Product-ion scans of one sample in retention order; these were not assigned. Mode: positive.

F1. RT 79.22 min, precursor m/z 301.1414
135.0905 (24)
197.1842 (34)
201.2054 (68)
241.2113 (68)
243.2458 (72)
245.1553 (46)
255.1672 (85)
257.1400 (82)
259.0695 (44)
261.1613 (44)
265.2199 (34)
273.0405 (47)
284.2595 (100)
292.9555 (44)

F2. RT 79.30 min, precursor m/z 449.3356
99.0771 (11)
141.1164 (49)
142.1425 (27)
143.1677 (11)
290.3103 (51)
291.2546 (78)
308.2532 (13)
309.3125 (25)
389.3241 (22)
390.3583 (12)
391.3483 (15)
431.3879 (100)
432.3394 (22)
433.3039 (41)

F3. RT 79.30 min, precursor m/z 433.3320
98.9842 (100)
208.9529 (22)
210.9498 (28)
212.9470 (3)
320.9193 (5)

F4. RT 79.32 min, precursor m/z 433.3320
208.9444 (7)
210.9812 (10)
275.1206 (26)
289.1839 (29)
293.1740 (4)
307.3218 (8)
319.0160 (6)
320.9990 (100)
322.0452 (8)
323.0097 (77)
324.0611 (9)
345.2655 (5)
415.3975 (24)
416.4072 (17)

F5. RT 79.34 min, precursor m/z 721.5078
108.9959 (5)
143.1397 (6)
181.0849 (7)
184.0732 (100)
185.0771 (12)
311.0322 (6)
371.8552 (6)
449.6696 (5)
575.5132 (6)
677.4610 (6)
697.6190 (6)
697.6999 (5)

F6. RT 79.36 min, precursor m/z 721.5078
437.4851 (11)
575.6010 (11)
593.8243 (16)
595.3463 (38)
635.8848 (14)
636.7959 (12)
647.6174 (14)
660.7937 (17)
661.6171 (49)
663.6633 (26)
686.6527 (12)
702.9221 (52)
703.7048 (100)
704.6899 (41)

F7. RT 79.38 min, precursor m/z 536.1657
149.0448 (39)
167.0553 (12)
221.0840 (9)
223.0633 (9)
239.0944 (6)
281.0510 (56)
299.0616 (100)
341.0175 (8)
344.9760 (12)
359.0283 (15)
415.0363 (56)
417.8568 (6)
476.8700 (16)
503.1072 (11)

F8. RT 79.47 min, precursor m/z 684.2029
132.1380 (14)
149.0447 (44)
167.0551 (14)
221.0838 (36)
225.0426 (39)
239.0945 (24)
281.0505 (14)
285.0094 (37)
299.0615 (21)
341.0174 (49)
355.0694 (28)
359.0282 (100)
400.9841 (11)
552.6069 (77)

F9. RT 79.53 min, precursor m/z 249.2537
118.1226 (36)
132.1382 (100)

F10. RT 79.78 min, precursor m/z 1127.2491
868.0612 (16)
881.8417 (17)
979.5392 (16)
1011.3997 (15)
1031.1857 (15)
1052.9661 (23)
1067.2493 (27)
1092.4325 (19)
1095.0068 (18)
1097.3087 (19)
1104.4666 (18)
1109.2292 (100)
1110.2590 (43)
1119.1726 (24)

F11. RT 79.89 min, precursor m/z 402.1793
243.1799 (4)
275.3003 (3)
295.1754 (4)
311.3842 (6)
317.1473 (7)
324.2568 (5)
342.3536 (3)
365.3924 (8)
366.2792 (8)
367.2514 (10)
383.4528 (19)
384.3298 (44)
385.3001 (100)
386.0006 (4)

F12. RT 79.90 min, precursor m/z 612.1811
149.0446 (13)
221.0839 (23)
223.0805 (9)
239.0944 (14)
281.0506 (9)
285.0090 (12)
287.0060 (9)
299.0617 (13)
301.0589 (11)
355.0693 (65)
356.0699 (35)
357.0670 (100)
402.9823 (8)
417.0338 (12)

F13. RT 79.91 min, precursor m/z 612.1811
281.1359 (3)
283.2717 (5)
355.1534 (61)
356.1732 (39)
357.1545 (100)
371.3286 (4)
373.1770 (4)
579.3338 (10)
593.7299 (5)
594.6355 (5)
595.4789 (17)

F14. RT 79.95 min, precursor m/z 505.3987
281.1510 (20)
282.2290 (9)
283.1584 (9)
343.1742 (10)
392.9719 (7)
417.2202 (21)
419.2449 (10)
420.3284 (9)
445.3889 (19)
447.4095 (19)
469.5509 (12)
487.5437 (100)
488.4832 (29)
496.9172 (17)

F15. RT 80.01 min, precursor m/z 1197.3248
461.2947 (15)
492.5325 (18)
539.2249 (19)
827.8962 (16)
862.0356 (36)
912.9188 (19)
1123.4125 (37)
1137.1182 (32)
1139.3480 (17)
1149.3971 (29)
1153.0721 (24)
1161.3926 (16)
1162.7345 (19)
1179.3132 (100)

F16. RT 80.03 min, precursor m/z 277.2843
132.0805 (34)
146.1354 (100)
203.1713 (4)
235.2548 (5)
259.2424 (11)

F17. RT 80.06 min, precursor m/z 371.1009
149.0447 (30)
150.0439 (5)
151.0412 (14)
167.0552 (10)
169.0517 (5)
266.9993 (9)
281.0518 (5)
283.0487 (9)
285.0094 (100)
299.0616 (9)
301.0586 (16)
352.3926 (12)
355.0695 (59)

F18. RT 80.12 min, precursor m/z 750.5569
364.3154 (86)
390.4194 (34)
626.7882 (56)
637.8671 (25)
656.8317 (24)
662.8518 (29)
665.5270 (31)
690.3065 (43)
691.0453 (42)
692.4183 (27)
714.8097 (22)
721.2058 (27)
732.7820 (100)
733.7489 (90)

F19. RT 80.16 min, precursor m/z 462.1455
179.1325 (3)
403.3067 (5)
405.3709 (3)
427.3958 (3)
445.4549 (33)
446.2159 (100)

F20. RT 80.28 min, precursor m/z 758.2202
149.0448 (42)
167.0551 (11)
184.0732 (100)
221.0840 (27)
225.0427 (22)
239.0948 (16)
281.0510 (38)
285.0093 (9)
299.0617 (60)
341.0178 (20)
344.9766 (13)
355.0696 (27)
359.0285 (50)
415.0363 (30)

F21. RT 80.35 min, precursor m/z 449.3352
85.1182 (9)
141.0977 (25)
142.1364 (30)
143.1068 (11)
289.1644 (22)
290.2297 (68)
291.1406 (77)
308.2433 (29)
309.2512 (24)
389.4123 (17)
391.3879 (16)
413.4556 (9)
431.4660 (100)
433.1229 (56)

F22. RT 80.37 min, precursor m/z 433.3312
98.9843 (100)
208.9530 (21)
210.9499 (30)
212.9468 (3)
320.9194 (4)
322.9169 (3)

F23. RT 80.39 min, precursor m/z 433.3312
127.1252 (12)
141.0835 (12)
209.0034 (7)
210.9970 (11)
275.0526 (23)
289.2685 (15)
293.2895 (6)
318.9693 (10)
320.9265 (100)
322.0388 (8)
322.8916 (71)
323.8205 (7)
415.4659 (16)
416.3245 (10)

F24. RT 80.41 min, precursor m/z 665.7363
552.6519 (4)
553.5155 (12)
605.6400 (4)
607.6813 (4)
608.6052 (30)
609.5273 (100)
610.5040 (5)
630.7633 (11)
646.9182 (55)
647.8499 (58)
648.8979 (25)

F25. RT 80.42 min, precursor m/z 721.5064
96.1270 (5)
106.8995 (6)
181.0821 (7)
184.0732 (100)
185.0759 (11)
189.0166 (5)
217.7773 (5)
387.2152 (5)
419.2336 (5)
467.2914 (5)
473.5366 (5)
503.9146 (5)
570.5043 (5)
605.2014 (5)

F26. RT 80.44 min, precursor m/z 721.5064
184.1550 (17)
473.7980 (13)
573.0981 (13)
595.4309 (23)
606.7136 (16)
647.5868 (16)
659.8180 (17)
660.9480 (21)
661.7234 (64)
663.6199 (19)
686.8101 (15)
703.0653 (34)
703.8586 (100)
704.8860 (53)

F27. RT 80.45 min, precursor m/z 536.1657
149.0448 (50)
167.0554 (15)
221.0840 (10)
223.0633 (10)
239.0945 (6)
281.0511 (56)
299.0617 (100)
326.9655 (5)
341.0178 (8)
344.9762 (22)
359.0285 (16)
415.0363 (45)
417.8570 (10)
476.8700 (11)

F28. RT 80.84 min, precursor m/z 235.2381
118.1227 (100)
179.1068 (8)
217.1952 (5)

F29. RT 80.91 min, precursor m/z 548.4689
106.8996 (65)
133.0865 (100)
219.2408 (55)
283.8137 (54)
292.9062 (61)
297.6848 (61)
325.2548 (52)
325.7412 (65)
327.1235 (54)
385.0879 (58)
404.8821 (64)
422.3363 (57)
429.6987 (54)
548.4683 (96)

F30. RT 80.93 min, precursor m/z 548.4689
460.4871 (8)
461.3157 (14)
463.4239 (13)
471.5238 (9)
474.5410 (10)
475.5076 (84)
487.4628 (14)
489.4971 (18)
490.3579 (22)
506.6154 (10)
513.2968 (15)
530.6882 (100)
531.4667 (93)
539.8075 (20)

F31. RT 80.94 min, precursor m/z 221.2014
160.9267 (2)
165.0545 (1)
179.1061 (1)
193.1223 (1)
221.2010 (100)

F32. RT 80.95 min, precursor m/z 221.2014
133.0975 (5)
139.8909 (5)
147.1797 (4)
161.0713 (16)
162.0264 (3)
163.1533 (19)
165.2077 (21)
179.2216 (19)
203.2283 (100)
204.2619 (16)

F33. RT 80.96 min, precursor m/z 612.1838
149.0448 (29)
221.0839 (34)
223.0809 (15)
239.0944 (22)
281.0508 (15)
285.0092 (40)
286.0095 (16)
287.0067 (29)
299.0617 (25)
301.0583 (19)
355.0694 (59)
356.0702 (38)
357.0671 (100)
402.9817 (18)

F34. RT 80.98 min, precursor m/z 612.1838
221.0547 (5)
281.1082 (5)
355.0886 (71)
356.1880 (40)
357.0952 (100)
371.0533 (3)
373.0992 (7)
579.2161 (10)
593.6354 (4)
594.6177 (7)
595.4930 (12)

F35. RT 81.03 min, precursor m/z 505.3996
281.1290 (8)
283.0578 (12)
297.1998 (7)
378.4062 (8)
417.1688 (8)
420.2992 (6)
431.3567 (13)
445.4107 (30)
447.4044 (11)
459.2566 (7)
469.5754 (11)
487.4373 (100)
488.4195 (18)
497.1163 (16)

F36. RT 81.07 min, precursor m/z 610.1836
149.0447 (10)
221.0841 (20)
239.0945 (11)
281.0511 (10)
285.0096 (13)
296.3310 (4)
297.3339 (4)
299.0616 (18)
355.0697 (100)
400.9848 (7)
415.0368 (11)
418.9952 (5)
489.0548 (4)
591.6629 (6)

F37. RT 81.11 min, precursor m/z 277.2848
132.1255 (30)
132.8484 (4)
146.1643 (100)
203.1056 (4)
221.1283 (4)
235.2544 (6)
259.2563 (12)

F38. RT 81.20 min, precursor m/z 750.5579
361.3862 (25)
364.2781 (78)
365.4518 (19)
387.2173 (50)
392.4585 (29)
476.5411 (16)
558.7841 (17)
626.7358 (50)
663.3668 (22)
689.9344 (30)
707.7045 (25)
732.0217 (40)
732.7542 (100)
733.7108 (84)

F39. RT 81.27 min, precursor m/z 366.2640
226.1762 (8)
239.2034 (12)
264.1622 (5)
278.2443 (8)
281.3181 (5)
306.2165 (10)
308.3142 (11)
309.3240 (5)
320.3019 (14)
324.2676 (6)
330.3128 (8)
332.2238 (6)
348.2603 (100)
349.2504 (49)

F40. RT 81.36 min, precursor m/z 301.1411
179.0724 (16)
189.2201 (8)
212.2039 (11)
213.2359 (11)
237.1195 (11)
241.2000 (12)
242.2294 (9)
245.1813 (23)
255.3027 (39)
257.3040 (12)
259.2887 (23)
267.1994 (8)
283.2526 (100)
284.2839 (39)

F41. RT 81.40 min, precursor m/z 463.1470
403.4152 (4)
405.3976 (7)
446.2432 (100)
446.9193 (6)

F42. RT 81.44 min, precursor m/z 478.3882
223.2402 (3)
371.2600 (15)
391.4387 (4)
404.3807 (5)
418.3434 (20)
419.2817 (9)
420.2968 (10)
433.4448 (7)
442.4368 (7)
443.4106 (10)
445.3832 (5)
447.4738 (4)
460.3469 (83)
461.2594 (100)

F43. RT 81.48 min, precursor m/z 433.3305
98.9842 (100)
208.9527 (21)
210.9496 (27)
212.9461 (3)
320.9182 (4)
322.9152 (4)

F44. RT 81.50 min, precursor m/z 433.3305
127.0845 (16)
141.1060 (14)
149.0321 (8)
209.0409 (8)
210.9177 (12)
275.1610 (28)
289.2982 (25)
319.0370 (14)
320.9321 (100)
321.8826 (7)
322.9477 (85)
345.0295 (8)
415.3621 (30)
416.3867 (15)

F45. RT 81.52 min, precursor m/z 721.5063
184.1445 (17)
437.4852 (13)
574.9524 (14)
595.5132 (17)
647.6381 (21)
660.2422 (14)
661.5767 (60)
662.4213 (13)
663.8368 (21)
667.8644 (13)
686.0812 (13)
702.9384 (66)
703.8717 (100)
704.9729 (23)

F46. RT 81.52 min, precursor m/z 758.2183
149.0448 (27)
167.0552 (9)
184.0731 (100)
221.0840 (21)
225.0424 (14)
239.0945 (16)
281.0508 (35)
299.0616 (61)
341.0174 (18)
344.9763 (8)
355.0694 (31)
359.0283 (41)
415.0360 (36)
429.0883 (19)

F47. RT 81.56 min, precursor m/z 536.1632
149.0448 (49)
167.0553 (16)
221.0840 (12)
223.0634 (10)
239.0943 (7)
281.0509 (58)
299.0616 (100)
326.9657 (4)
341.0177 (8)
344.9760 (21)
359.0283 (17)
415.0362 (45)
417.8569 (10)
476.8696 (10)

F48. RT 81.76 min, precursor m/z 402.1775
155.1932 (34)
155.9240 (39)
198.8018 (37)
216.9676 (36)
283.2615 (100)
349.9855 (38)
365.3209 (53)
383.4334 (41)
384.3387 (64)

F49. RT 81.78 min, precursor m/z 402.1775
211.2483 (6)
257.2877 (7)
283.2943 (9)
286.2659 (6)
312.3757 (11)
325.2957 (11)
341.2906 (8)
342.3935 (7)
344.3125 (12)
360.2831 (9)
367.3633 (9)
383.4580 (47)
384.3962 (64)
385.2768 (100)

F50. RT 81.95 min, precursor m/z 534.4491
385.1127 (7)
407.3638 (7)
421.4240 (7)
446.4530 (11)
462.4756 (9)
473.3734 (12)
474.4477 (31)
475.4075 (18)
476.4464 (43)
498.3822 (16)
499.4693 (15)
515.7952 (7)
516.5171 (100)
517.5190 (66)

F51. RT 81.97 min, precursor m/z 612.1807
149.0448 (26)
221.0842 (30)
223.0804 (12)
239.0947 (20)
285.0096 (25)
286.0100 (11)
287.0064 (24)
299.0618 (20)
301.0586 (17)
355.0701 (61)
356.0703 (37)
357.0676 (100)
402.9830 (15)
417.0352 (12)

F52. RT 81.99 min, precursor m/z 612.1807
221.1235 (3)
281.0992 (6)
283.1496 (4)
355.0963 (59)
356.1158 (41)
357.0853 (100)
371.2211 (3)
373.1866 (5)
552.4557 (4)
579.2076 (12)
593.7673 (8)
594.6471 (7)
595.3926 (12)

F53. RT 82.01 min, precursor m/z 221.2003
109.0708 (4)
121.1641 (5)
136.0917 (5)
147.0188 (5)
151.1593 (6)
161.2044 (17)
163.1485 (13)
165.1416 (13)
175.1836 (14)
177.1050 (4)
185.1781 (5)
192.1736 (5)
193.1826 (15)
203.1255 (100)

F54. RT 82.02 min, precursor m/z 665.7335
352.3931 (10)
353.3965 (4)
356.3873 (1)
646.7211 (5)
647.7256 (4)
665.7358 (100)

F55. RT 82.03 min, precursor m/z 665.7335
553.5345 (15)
605.7737 (7)
607.5988 (5)
608.5716 (29)
609.5367 (100)
630.6950 (7)
646.9678 (43)
647.8768 (46)
648.7613 (18)
649.5407 (4)

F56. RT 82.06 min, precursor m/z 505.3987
283.1271 (18)
335.2723 (7)
341.1739 (7)
387.3653 (11)
417.2415 (13)
420.1814 (9)
431.7387 (8)
445.4735 (11)
447.5084 (10)
469.5638 (9)
487.5415 (100)
488.4807 (15)
489.2444 (10)
497.1320 (9)

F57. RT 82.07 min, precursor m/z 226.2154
72.0861 (5)
86.1110 (27)
140.0518 (3)
141.0893 (30)
150.1913 (26)
155.1753 (5)
166.0904 (100)
167.1434 (86)
168.0996 (8)
169.0609 (5)
180.2081 (4)
184.1969 (4)
194.1626 (4)
208.2417 (29)

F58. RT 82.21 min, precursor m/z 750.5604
364.4045 (50)
375.4125 (11)
387.4034 (20)
390.4626 (19)
609.7855 (13)
626.7357 (31)
663.8049 (16)
665.6667 (21)
690.8691 (19)
691.7953 (18)
692.6541 (13)
714.8521 (20)
732.5596 (100)
733.6666 (45)

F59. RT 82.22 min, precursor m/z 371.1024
133.0852 (5)
149.0447 (24)
151.0417 (10)
167.0558 (13)
240.0574 (4)
254.0732 (6)
266.9988 (11)
281.0537 (5)
283.0486 (11)
285.0093 (100)
299.0615 (11)
301.0586 (15)
352.3954 (10)
355.0694 (53)

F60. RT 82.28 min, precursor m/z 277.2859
132.1547 (33)
146.1924 (100)
203.1535 (6)
221.2064 (5)
235.2367 (9)
259.2979 (12)

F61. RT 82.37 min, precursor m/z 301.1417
157.1413 (7)
175.1084 (10)
187.1198 (6)
189.1419 (11)
215.1983 (8)
231.0588 (5)
240.2649 (46)
241.2279 (10)
245.1530 (17)
266.2783 (8)
273.3258 (6)
283.2927 (100)
284.1103 (15)
292.3314 (20)

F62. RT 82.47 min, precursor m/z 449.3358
141.0999 (52)
142.0925 (32)
289.2196 (37)
290.1762 (63)
291.1581 (75)
308.3464 (12)
309.2252 (24)
361.2545 (15)
389.3698 (27)
391.4145 (18)
407.4773 (12)
431.4197 (100)
432.4154 (19)
433.2475 (62)

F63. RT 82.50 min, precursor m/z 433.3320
98.9842 (100)
208.9528 (22)
210.9497 (28)
212.9470 (4)
320.9187 (4)

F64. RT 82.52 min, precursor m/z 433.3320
127.1364 (14)
141.0893 (10)
210.9878 (13)
275.0758 (28)
289.1888 (25)
293.2022 (10)
318.9608 (13)
320.9501 (100)
322.0176 (10)
322.9398 (74)
345.2477 (5)
397.2512 (5)
415.4217 (23)
416.3230 (14)

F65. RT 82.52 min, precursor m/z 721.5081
123.0424 (10)
184.0731 (100)
185.0774 (13)
188.8727 (6)
228.0070 (6)
253.1349 (6)
325.3336 (6)
329.1627 (6)
513.8095 (6)
521.1922 (7)

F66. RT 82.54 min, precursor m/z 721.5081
184.0663 (14)
533.4038 (9)
594.4167 (7)
595.5379 (23)
606.7592 (7)
636.1095 (8)
661.3606 (28)
663.7629 (16)
685.7991 (14)
689.5017 (7)
702.7743 (16)
703.8145 (100)
704.7391 (37)
705.4479 (8)

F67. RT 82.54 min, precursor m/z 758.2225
149.0449 (32)
167.0557 (9)
184.0733 (100)
221.0842 (22)
225.0428 (17)
239.0946 (13)
281.0512 (39)
299.0618 (69)
341.0174 (20)
344.9771 (7)
355.0699 (33)
359.0287 (45)
415.0365 (37)
429.0887 (17)

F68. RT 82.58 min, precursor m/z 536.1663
149.0448 (41)
167.0553 (12)
221.0840 (9)
223.0633 (9)
239.0948 (7)
281.0511 (60)
299.0617 (100)
341.0179 (8)
344.9762 (12)
359.0284 (17)
415.0364 (57)
417.8571 (8)
476.8700 (20)
503.1070 (11)

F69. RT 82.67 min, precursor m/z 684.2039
132.1380 (12)
149.0448 (47)
167.0554 (13)
221.0839 (32)
225.0428 (40)
239.0945 (24)
281.0508 (12)
285.0095 (36)
299.0617 (22)
341.0177 (45)
355.0695 (27)
359.0284 (100)
400.9841 (11)
552.6071 (67)

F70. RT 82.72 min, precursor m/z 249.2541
118.1227 (36)
132.1382 (100)

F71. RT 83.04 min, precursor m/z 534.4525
264.2197 (10)
362.3091 (7)
416.0733 (12)
446.4318 (8)
449.3156 (19)
472.5767 (10)
474.2825 (51)
475.2874 (19)
476.4162 (15)
492.4222 (11)
499.4308 (17)
516.5211 (100)
517.5022 (75)
525.6328 (8)

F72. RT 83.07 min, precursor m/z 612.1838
149.0450 (13)
221.0842 (23)
223.0808 (8)
239.0949 (14)
285.0094 (10)
287.0064 (8)
299.0619 (14)
301.0591 (12)
355.0701 (60)
356.0705 (38)
357.0676 (100)
402.9820 (8)
417.0348 (12)
420.9926 (7)

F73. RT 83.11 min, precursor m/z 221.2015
74.9857 (19)
118.1527 (25)
123.1057 (19)
141.1656 (17)
147.0426 (26)
161.1159 (100)
162.1452 (43)
163.0641 (86)
164.1564 (18)
165.1964 (30)
175.1768 (73)
178.2029 (24)
179.2035 (29)
204.2516 (69)

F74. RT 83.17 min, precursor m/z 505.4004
282.1088 (10)
283.1774 (15)
417.2162 (10)
421.4926 (9)
428.4890 (9)
445.2700 (9)
446.3246 (8)
447.3779 (16)
459.5024 (8)
461.4993 (11)
463.2940 (9)
487.5104 (100)
488.4325 (16)
497.1091 (28)

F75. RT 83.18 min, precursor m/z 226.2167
100.0915 (27)
141.1189 (19)
150.0798 (15)
155.1570 (6)
166.0970 (83)
167.1484 (100)
169.2070 (4)
184.1741 (5)
208.1476 (23)
209.1276 (16)

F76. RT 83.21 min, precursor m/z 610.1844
149.0450 (16)
221.0844 (24)
239.0949 (16)
281.0514 (11)
285.0099 (28)
296.3315 (9)
297.3347 (9)
299.0621 (22)
353.3978 (10)
355.0703 (100)
400.9850 (9)
415.0370 (10)
418.9959 (8)
591.6642 (12)

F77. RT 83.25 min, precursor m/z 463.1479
403.3942 (5)
405.3646 (4)
444.4757 (7)
445.9533 (100)

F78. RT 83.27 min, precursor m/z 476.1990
221.1145 (4)
369.2273 (16)
443.1417 (6)
459.1580 (100)

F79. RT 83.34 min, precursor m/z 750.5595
364.3582 (50)
387.1211 (40)
390.3608 (30)
626.8196 (24)
665.2192 (13)
690.7166 (63)
692.5610 (29)
708.5880 (13)
714.5948 (13)
715.8407 (15)
716.8674 (17)
732.1608 (16)
732.8547 (100)
733.7717 (46)

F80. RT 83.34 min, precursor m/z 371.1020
133.0862 (5)
149.0449 (29)
150.0431 (4)
151.0411 (12)
167.0551 (9)
254.0724 (6)
266.9995 (11)
281.0510 (7)
283.0479 (8)
285.0094 (100)
299.0608 (10)
301.0576 (14)
352.3929 (11)
355.0694 (53)

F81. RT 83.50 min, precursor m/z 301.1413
169.1105 (13)
213.2092 (28)
219.1993 (11)
231.1945 (12)
241.1210 (12)
245.0403 (21)
247.3039 (16)
256.1825 (13)
257.2400 (31)
259.1237 (25)
273.2045 (19)
282.2884 (19)
283.2918 (100)
284.3542 (41)

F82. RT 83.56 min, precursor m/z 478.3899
95.0858 (4)
102.1276 (4)
109.1015 (4)
149.0448 (5)
239.0900 (3)
263.9010 (5)
281.9141 (5)
304.9029 (16)
322.9146 (38)
360.8381 (35)
419.8521 (100)
437.8588 (5)

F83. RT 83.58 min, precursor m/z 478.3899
297.1878 (6)
351.1305 (6)
369.3524 (13)
371.1720 (25)
393.4849 (5)
418.4391 (19)
419.4372 (16)
433.4272 (6)
434.5008 (10)
443.3682 (13)
445.3038 (5)
450.7287 (7)
459.5059 (10)
461.3135 (100)

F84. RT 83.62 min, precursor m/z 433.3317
98.9843 (100)
208.9529 (21)
210.9499 (26)
212.9469 (3)
320.9193 (4)

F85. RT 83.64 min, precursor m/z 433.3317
127.0256 (10)
208.9265 (7)
210.9603 (10)
275.2173 (26)
289.2118 (17)
293.2993 (4)
307.3392 (5)
318.9827 (14)
320.9839 (100)
322.0948 (9)
323.0107 (63)
345.2306 (11)
415.3740 (17)
416.3969 (11)

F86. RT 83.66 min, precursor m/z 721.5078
184.1149 (17)
573.6937 (13)
594.5682 (10)
595.5801 (33)
597.7083 (9)
661.5132 (54)
663.5940 (20)
665.6597 (10)
675.7441 (12)
686.8212 (17)
703.0547 (32)
703.8069 (100)
704.7590 (29)
705.6290 (12)

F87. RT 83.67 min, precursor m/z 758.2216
149.0446 (28)
167.0554 (10)
184.0731 (100)
221.0841 (20)
225.0424 (16)
239.0945 (15)
281.0508 (35)
299.0615 (69)
341.0177 (19)
344.9759 (8)
355.0693 (30)
359.0282 (39)
415.0361 (38)
429.0883 (20)

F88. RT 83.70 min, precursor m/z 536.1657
149.0448 (38)
167.0554 (12)
221.0841 (10)
223.0635 (10)
239.0948 (6)
281.0511 (59)
299.0617 (100)
341.0179 (7)
344.9762 (12)
359.0285 (17)
415.0364 (56)
417.8570 (9)
476.8701 (22)
503.1070 (12)

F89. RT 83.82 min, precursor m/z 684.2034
132.1383 (10)
149.0448 (30)
167.0554 (10)
221.0840 (28)
225.0427 (30)
239.0947 (20)
281.0512 (11)
285.0096 (23)
299.0617 (19)
341.0176 (49)
355.0697 (54)
359.0284 (100)
429.0889 (25)
552.6072 (64)

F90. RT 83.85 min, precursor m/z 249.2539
118.1227 (37)
132.1382 (100)

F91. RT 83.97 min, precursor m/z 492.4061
343.2361 (16)
404.3802 (9)
405.2770 (8)
407.3156 (16)
419.3927 (9)
432.3251 (15)
433.4382 (14)
434.3158 (14)
447.5070 (83)
450.4643 (10)
464.5318 (9)
474.4245 (100)
475.4455 (52)
484.0533 (10)

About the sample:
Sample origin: Homo sapiens
Instrument: LTQ Orbitrap Velos
Time: 48 h
Treatment: mock infection (control)
Method: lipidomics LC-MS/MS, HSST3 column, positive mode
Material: primary lung fibroblasts
Data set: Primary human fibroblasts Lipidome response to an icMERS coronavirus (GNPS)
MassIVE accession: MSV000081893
